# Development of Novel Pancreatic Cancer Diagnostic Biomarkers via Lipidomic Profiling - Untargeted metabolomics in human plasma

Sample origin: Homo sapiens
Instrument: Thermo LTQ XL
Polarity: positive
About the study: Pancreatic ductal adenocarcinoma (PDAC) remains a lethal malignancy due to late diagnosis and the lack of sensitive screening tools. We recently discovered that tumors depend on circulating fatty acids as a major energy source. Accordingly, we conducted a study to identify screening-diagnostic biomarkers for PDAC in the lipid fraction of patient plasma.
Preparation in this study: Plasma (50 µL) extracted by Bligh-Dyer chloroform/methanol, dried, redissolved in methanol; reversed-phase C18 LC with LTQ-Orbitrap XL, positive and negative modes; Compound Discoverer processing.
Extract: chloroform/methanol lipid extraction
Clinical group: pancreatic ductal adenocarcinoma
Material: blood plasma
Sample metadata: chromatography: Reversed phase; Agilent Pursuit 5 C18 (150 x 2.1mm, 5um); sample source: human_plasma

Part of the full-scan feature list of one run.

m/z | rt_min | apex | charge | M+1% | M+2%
191.022 | 17.66 | 4.5e6 | - | - | -
259.020 | 17.66 | 3.2e6 | - | - | -
177.043 | 17.66 | 2.6e6 | - | - | -
274.974 | 17.66 | 1.6e6 | - | - | -
303.077 | 17.66 | 1.5e6 | - | - | -
161.065 | 17.67 | 6.7e6 | - | - | -
83.046 | 17.79 | 7.7e5 | - | - | -
149.023 | 17.97 | 8.5e5 | - | - | -
121.122 | 18.13 | 4.3e7 | - | - | -
149.087 | 18.30 | 6.3e5 | - | - | -
121.122 | 18.32 | 4.4e7 | - | - | -
149.023 | 18.53 | 7.1e5 | - | - | -
149.087 | 18.53 | 5.8e5 | - | - | -
121.122 | 18.63 | 4.0e7 | - | - | -
121.122 | 18.69 | 4.4e7 | - | - | -
149.023 | 18.82 | 7.6e5 | - | - | -
149.087 | 18.82 | 6.6e5 | - | - | -
149.023 | 19.16 | 9.1e5 | - | - | -
83.046 | 19.16 | 7.1e5 | - | - | -
83.046 | 19.23 | 7.3e5 | - | - | -
149.035 | 19.32 | 1.3e6 | - | - | -
83.046 | 19.42 | 7.3e5 | - | - | -
121.122 | 19.49 | 4.4e7 | - | - | -
121.122 | 19.67 | 4.8e7 | - | - | -
149.035 | 19.74 | 1.2e6 | - | - | -
